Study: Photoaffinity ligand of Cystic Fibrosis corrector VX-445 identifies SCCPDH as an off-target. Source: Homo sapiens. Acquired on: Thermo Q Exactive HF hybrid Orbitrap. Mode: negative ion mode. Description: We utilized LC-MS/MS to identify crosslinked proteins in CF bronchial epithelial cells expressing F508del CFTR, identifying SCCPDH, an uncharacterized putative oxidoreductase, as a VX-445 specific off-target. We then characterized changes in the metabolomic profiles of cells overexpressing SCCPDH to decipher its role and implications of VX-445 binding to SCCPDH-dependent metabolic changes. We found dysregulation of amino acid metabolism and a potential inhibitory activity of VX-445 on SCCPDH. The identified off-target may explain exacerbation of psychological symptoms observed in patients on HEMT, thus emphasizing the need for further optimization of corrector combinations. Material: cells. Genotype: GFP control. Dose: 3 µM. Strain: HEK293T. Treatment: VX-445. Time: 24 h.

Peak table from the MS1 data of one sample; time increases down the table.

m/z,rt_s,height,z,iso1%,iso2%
357.055,195,2.9e4,-,-,-
106.041,195,5.3e4,-,-,-
175.024,196,2.7e4,-,-,-
331.078,197,4.5e4,-,-,-
304.063,198,3.4e4,-,-,-
354.106,198,9.7e4,-,-,-
106.041,198,8.3e4,-,-,-
329.085,198,3.6e4,-,-,-
227.937,199,2.3e4,-,-,-
201.088,200,3.9e4,-,-,-
230.960,200,3.4e4,-,-,-
197.006,201,1.2e5,-,-,-
144.967,201,2.5e4,-,-,-
199.022,201,1.5e5,-,-,-
154.996,201,4.0e4,-,-,-
151.025,202,1.7e5,-,-,-
200.986,202,2.9e4,-,-,-
371.086,204,2.4e4,-,-,-
171.986,204,2.8e4,-,-,-
261.088,205,2.1e5,1,4,5
146.965,205,2.9e4,-,-,-
106.040,206,1.1e5,-,-,-
171.946,208,3.8e4,-,-,-
106.041,209,1.3e5,-,-,-
106.041,211,1.2e5,-,-,-
106.041,212,6.5e4,-,-,-
157.036,215,1.9e5,-,-,-
146.982,216,3.3e4,-,-,-
106.041,219,7.5e4,-,-,-
173.045,220,7.3e4,-,-,-
106.040,220,8.5e4,-,-,-
146.965,221,4.0e4,-,-,-
106.041,222,5.3e4,-,-,-
106.041,224,5.1e4,-,-,-
307.112,225,3.2e4,-,-,-
106.041,228,8.5e4,-,-,-
224.999,230,3.9e4,-,-,-
116.035,230,2.4e4,-,-,-
282.156,231,4.4e4,-,-,-
245.114,231,3.6e4,-,-,-
194.103,232,2.3e5,-,-,-
238.130,232,3.3e4,-,-,-
157.011,232,1.7e5,-,-,-
75.009,233,4.4e4,-,-,-
180.973,233,3.4e4,-,-,-
205.009,233,2.6e4,-,-,-
192.928,233,4.0e4,-,-,-
254.990,233,2.6e4,-,-,-
94.981,234,7.1e4,-,-,-
451.039,234,2.7e4,-,-,-
292.987,234,2.4e4,-,-,-
248.960,234,2.5e4,-,-,-
186.998,234,3.5e4,-,-,-
174.001,234,1.1e5,-,-,-
106.041,235,5.3e4,-,-,-
323.013,235,6.6e4,-,-,-
209.004,236,5.7e4,-,-,-
190.928,236,1.2e5,-,-,-
162.998,236,4.2e4,-,-,-
212.998,236,2.6e4,-,-,-
419.032,237,3.1e4,-,-,-
186.922,237,2.7e4,-,-,-
405.017,237,4.8e4,-,-,-
215.023,238,1.1e5,-,-,-
353.024,238,2.4e4,-,-,-
241.010,238,7.1e4,-,-,-
286.996,238,3.3e4,-,-,-
144.029,238,2.9e4,-,-,-
134.864,238,1.9e5,-,-,-
92.996,238,1.4e5,-,-,-
94.995,238,9.7e4,-,-,-
136.862,238,9.5e4,-,-,-
259.001,238,8.1e4,-,-,-
106.041,238,7.5e4,-,-,-
219.068,238,6.3e4,-,-,-
255.026,238,3.3e4,-,-,-
331.003,238,2.8e4,-,-,-
171.007,238,2.4e4,-,-,-
140.985,238,2.4e4,-,-,-
134.865,238,1.0e5,-,-,-
98.907,238,2.9e4,-,-,-
197.003,238,2.4e4,-,-,-
385.010,238,2.3e4,-,-,-
145.050,239,4.1e4,-,-,-
115.020,239,3.4e4,-,-,-
187.047,239,2.8e4,-,-,-
214.152,239,2.7e4,-,-,-
230.989,239,2.6e4,-,-,-
189.931,239,2.5e4,-,-,-
208.072,239,6.3e4,-,-,-
127.000,239,4.4e4,-,-,-
301.012,239,3.5e4,-,-,-
139.984,239,9.0e4,-,-,-
355.020,239,5.6e4,-,-,-
144.102,239,5.1e4,-,-,-
191.013,239,3.5e4,-,-,-
188.092,239,3.4e4,-,-,-
73.029,239,3.4e4,-,-,-
159.007,239,3.2e4,-,-,-
236.999,239,2.8e4,-,-,-
128.996,240,4.0e4,-,-,-
213.148,240,2.1e5,-,-,-
269.006,240,3.1e4,-,-,-
330.117,240,2.6e4,-,-,-
136.861,240,2.4e4,-,-,-
267.006,240,2.3e4,-,-,-
167.055,241,9.4e4,-,-,-
144.991,241,8.8e4,-,-,-
291.007,241,8.1e4,-,-,-
262.130,241,3.8e4,-,-,-
223.020,241,3.7e4,-,-,-
369.035,241,2.8e4,-,-,-
141.016,241,2.8e4,-,-,-
515.015,241,2.6e4,-,-,-
121.040,241,2.3e4,-,-,-
214.033,241,4.3e4,-,-,-
146.923,241,3.5e4,-,-,-
258.059,241,2.3e4,-,-,-
146.938,241,7.4e4,-,-,-
144.041,241,5.7e4,-,-,-
212.998,241,2.6e4,-,-,-
164.996,241,2.5e4,-,-,-
132.990,241,2.4e4,-,-,-
231.023,241,2.2e4,-,-,-
174.998,242,2.4e4,-,-,-
170.987,242,6.6e4,-,-,-
152.996,242,4.8e4,-,-,-
146.987,242,5.1e4,-,-,-
233.004,242,2.7e4,-,-,-
154.992,242,3.3e4,-,-,-
337.029,243,3.8e4,-,-,-
248.999,243,2.3e4,-,-,-
365.024,243,2.7e4,-,-,-
94.995,243,8.8e4,-,-,-
305.023,243,4.1e4,-,-,-
273.017,244,6.2e4,-,-,-
176.998,244,5.4e4,-,-,-
107.025,244,4.6e4,-,-,-
84.009,244,2.5e4,-,-,-
333.018,244,4.1e4,-,-,-
160.841,245,6.8e4,-,-,-
235.926,245,5.1e4,-,-,-
162.838,245,6.5e4,-,-,-
146.982,246,2.3e4,-,-,-
146.965,246,5.7e4,-,-,-
106.041,247,4.2e4,-,-,-
90.010,247,3.3e4,-,-,-
165.076,247,2.9e4,-,-,-
475.024,248,2.3e4,-,-,-
383.076,249,3.5e4,-,-,-
407.037,249,5.4e4,1,18,-
361.094,250,3.9e4,-,-,-
339.049,250,2.1e5,-,-,-
189.040,250,4.5e4,-,-,-
416.992,251,2.8e4,-,-,-
859.166,251,2.5e4,-,-,-
334.058,252,1.0e5,-,-,-
566.117,252,4.2e4,-,-,-
385.055,252,3.9e4,-,-,-
633.101,252,5.4e4,-,-,-
815.202,252,4.2e4,1,37,-
542.134,252,3.0e4,-,-,-
271.053,253,2.4e4,-,-,-
565.113,254,1.7e5,-,-,-
837.184,254,3.8e4,1,42,-
340.052,254,2.7e4,-,-,-
432.131,254,4.7e4,-,-,-
136.862,254,3.0e4,-,-,-
160.061,255,1.7e5,-,-,-
132.867,255,1.5e5,-,-,-
189.858,255,2.7e4,-,-,-
187.861,256,5.0e4,-,-,-
623.072,256,3.3e4,1,30,39
431.903,256,2.9e4,-,-,-
433.900,256,2.4e4,-,-,-
329.020,256,7.6e4,-,-,-
601.090,256,5.6e4,1,24,33
315.833,256,4.9e4,-,-,-
317.830,256,4.6e4,-,-,-
331.018,256,3.0e4,-,-,-
261.088,256,2.4e4,-,-,-
104.025,256,2.3e4,-,-,-
94.925,257,1.1e5,-,-,-
579.108,257,2.3e5,-,-,-
581.105,257,7.6e4,1,23,-
213.889,257,6.7e4,-,-,-
578.111,258,2.3e4,-,-,-
203.799,258,7.6e4,-,-,-
161.849,258,5.8e4,-,-,-
199.799,258,3.6e4,-,-,-
364.997,258,3.3e4,-,-,-
158.846,258,2.3e5,-,-,-
179.840,258,1.6e5,-,-,-
580.111,258,6.2e4,-,-,-
183.834,258,5.5e4,-,-,-
129.866,258,3.4e4,-,-,-
181.837,258,1.5e5,-,-,-
209.833,258,1.4e5,-,-,-
163.846,258,6.1e4,-,-,-
215.886,258,5.8e4,-,-,-
127.869,259,2.0e5,-,-,-
306.041,259,7.4e4,-,-,-
217.865,259,3.8e4,-,-,-
203.844,259,3.6e4,-,-,-
270.065,259,1.7e5,1,19,-
118.000,259,9.0e4,-,-,-
215.868,259,5.1e4,-,-,-
199.035,259,4.2e4,-,-,-
280.070,259,2.4e4,-,-,-
162.834,259,3.0e4,-,-,-
363.029,259,2.4e4,-,-,-
196.811,260,2.1e5,-,-,-
389.005,260,3.7e4,-,-,-
168.077,260,3.4e4,-,-,-
278.073,260,3.0e4,-,-,-
168.835,260,2.5e4,-,-,-
199.810,260,4.4e4,-,-,-
299.866,260,4.5e4,-,-,-
188.981,260,2.6e4,-,-,-
134.894,260,2.1e5,-,-,-
139.019,260,1.2e5,-,-,-
70.946,260,6.9e4,-,-,-
267.074,260,4.8e4,-,-,-
211.874,260,2.7e4,-,-,-
162.834,261,4.3e4,-,-,-
172.842,261,8.1e4,-,-,-
308.116,261,8.1e4,-,-,-
387.079,261,3.7e4,-,-,-
176.836,261,3.5e4,-,-,-
134.864,261,1.9e5,-,-,-
309.108,261,3.0e4,-,-,-
140.985,262,2.4e4,-,-,-
435.008,262,2.3e4,-,-,-
351.102,262,8.4e4,-,-,-
102.056,262,6.8e4,-,-,-
413.026,262,3.1e4,-,-,-
363.029,262,2.5e4,-,-,-
166.833,262,2.3e5,1,16,21
258.819,262,2.3e5,1,19,36
256.822,262,2.2e5,-,-,-
134.865,262,1.1e5,-,-,-
197.813,262,1.1e5,-,-,-
195.816,262,8.1e4,-,-,-
285.000,262,5.5e4,-,-,-
173.842,262,3.0e4,-,-,-
174.828,262,2.9e4,-,-,-
253.827,263,2.1e5,-,-,-
203.799,263,1.1e5,-,-,-
174.839,263,8.6e4,-,-,-
136.862,263,8.5e4,-,-,-
267.010,263,5.4e4,-,-,-
199.799,263,4.9e4,-,-,-
152.996,263,4.3e4,-,-,-
123.901,263,3.9e4,-,-,-
192.989,263,3.6e4,-,-,-
178.858,263,2.4e4,-,-,-
349.013,263,4.5e4,-,-,-
226.048,263,4.4e4,-,-,-
334.997,263,4.0e4,-,-,-
157.862,263,3.3e4,-,-,-
346.056,263,2.9e4,-,-,-
337.029,263,2.2e4,-,-,-
229.134,263,5.1e4,-,-,-
317.007,263,5.0e4,-,-,-
286.912,263,3.8e4,-,-,-
299.016,263,3.7e4,-,-,-
152.871,263,2.8e4,-,-,-
155.865,263,1.5e5,-,-,-
235.003,263,5.2e4,-,-,-
333.800,263,4.2e4,-,-,-
268.901,263,2.6e4,-,-,-
281.025,263,2.3e4,-,-,-
154.868,264,4.2e4,-,-,-
213.879,264,4.1e4,-,-,-
174.953,264,3.0e4,-,-,-
525.303,264,3.0e4,-,-,-
128.034,264,2.8e4,-,-,-
232.924,264,2.8e4,-,-,-
283.817,264,2.7e4,-,-,-
159.844,264,2.2e5,1,9,-
208.934,264,1.3e5,-,-,-
78.959,264,1.1e5,-,-,-
170.833,264,8.4e4,-,-,-
135.894,264,4.5e4,-,-,-
249.019,264,3.2e4,-,-,-
136.891,264,9.1e4,-,-,-
174.946,264,5.0e4,-,-,-
168.835,264,4.5e4,-,-,-
265.851,264,2.7e4,-,-,-
233.004,264,2.6e4,-,-,-
187.072,264,6.3e4,-,-,-
202.997,264,4.1e4,-,-,-
399.010,264,3.6e4,-,-,-
344.677,264,3.6e4,-,-,-
169.833,264,3.5e4,-,-,-
331.022,264,3.0e4,-,-,-
288.908,264,3.0e4,-,-,-
202.993,264,2.5e4,-,-,-
191.816,265,4.3e4,-,-,-
247.000,265,2.6e4,-,-,-
165.836,265,5.8e4,-,-,-
304.707,265,5.3e4,-,-,-
210.931,265,4.5e4,-,-,-
168.835,265,4.1e4,-,-,-
137.873,265,4.1e4,-,-,-
433.011,265,3.0e4,-,-,-
142.972,265,2.5e4,-,-,-
154.992,265,2.4e4,-,-,-
212.927,265,2.3e4,-,-,-
298.996,265,2.3e4,-,-,-
340.683,265,1.0e5,-,-,-
315.833,265,9.0e4,-,-,-
283.001,265,3.0e4,-,-,-
285.814,265,2.9e4,-,-,-
387.026,265,2.7e4,-,-,-
194.905,265,2.4e4,-,-,-
513.019,265,2.3e4,-,-,-
153.868,265,2.2e5,-,-,-
163.839,265,2.1e5,-,-,-
524.300,265,9.8e4,-,-,-
306.704,265,4.0e4,-,-,-
302.710,265,3.9e4,-,-,-
136.861,265,3.5e4,-,-,-
299.820,265,3.4e4,-,-,-
383.015,265,3.2e4,-,-,-
172.957,265,3.2e4,-,-,-
167.836,265,3.0e4,-,-,-
217.083,265,2.8e4,-,-,-
286.996,265,2.4e4,-,-,-
342.680,266,9.5e4,-,-,-
185.006,266,4.0e4,-,-,-
202.802,266,3.3e4,-,-,-
117.019,266,2.6e4,-,-,-
331.002,266,2.4e4,-,-,-
382.684,266,2.3e4,-,-,-
257.825,266,4.5e4,-,-,-
367.003,266,4.3e4,-,-,-
168.836,266,4.2e4,-,-,-
177.912,266,4.1e4,-,-,-
130.888,266,2.9e4,-,-,-
220.852,266,2.6e4,-,-,-
384.994,266,2.4e4,-,-,-
217.013,266,2.4e4,-,-,-
195.806,266,5.9e4,-,-,-
134.943,266,4.5e4,-,-,-
338.686,266,5.9e4,-,-,-
172.830,266,5.0e4,-,-,-
297.823,266,4.4e4,-,-,-
335.797,266,4.1e4,-,-,-
132.946,267,1.0e5,-,-,-
522.284,267,2.7e4,-,-,-
317.830,267,6.8e4,-,-,-
307.002,267,2.5e4,-,-,-
220.987,267,4.2e4,-,-,-
210.931,267,2.4e4,-,-,-
261.813,268,1.4e5,-,-,-
168.836,268,3.8e4,-,-,-
381.019,268,3.0e4,-,-,-
177.844,268,4.1e4,-,-,-
156.865,268,2.7e4,-,-,-
411.010,268,2.4e4,-,-,-
319.827,268,2.3e4,-,-,-
197.802,268,8.2e4,-,-,-
160.837,268,4.6e4,-,-,-
252.994,268,4.4e4,-,-,-
197.815,268,3.3e4,-,-,-
305.023,268,2.7e4,-,-,-
473.004,268,2.4e4,-,-,-
459.011,268,2.3e4,-,-,-
128.891,268,3.4e4,-,-,-
481.013,268,3.1e4,-,-,-
221.842,269,1.8e5,-,-,-
195.805,269,7.6e4,-,-,-
223.839,269,3.7e4,-,-,-
196.811,269,2.1e5,-,-,-
166.017,269,1.2e5,-,-,-
197.802,269,8.6e4,-,-,-
223.900,269,4.5e4,-,-,-
297.869,269,3.8e4,-,-,-
465.199,269,3.2e4,-,-,-
118.899,269,2.5e4,-,-,-
261.892,269,4.2e4,-,-,-
147.029,269,2.9e4,-,-,-
159.844,269,2.3e5,-,-,-
168.831,269,1.8e5,-,-,-
195.816,269,8.4e4,-,-,-
197.859,269,2.5e4,-,-,-
70.946,270,8.7e4,-,-,-
195.805,270,6.8e4,-,-,-
152.883,270,4.5e4,-,-,-
170.829,270,4.5e4,-,-,-
197.815,270,4.2e4,-,-,-
263.889,270,2.7e4,-,-,-
144.869,270,2.3e4,-,-,-
119.907,270,2.6e4,-,-,-
75.009,270,2.5e4,-,-,-
227.140,270,2.3e4,-,-,-
197.818,270,2.3e4,-,-,-
210.842,270,2.2e4,-,-,-
221.903,270,1.1e5,-,-,-
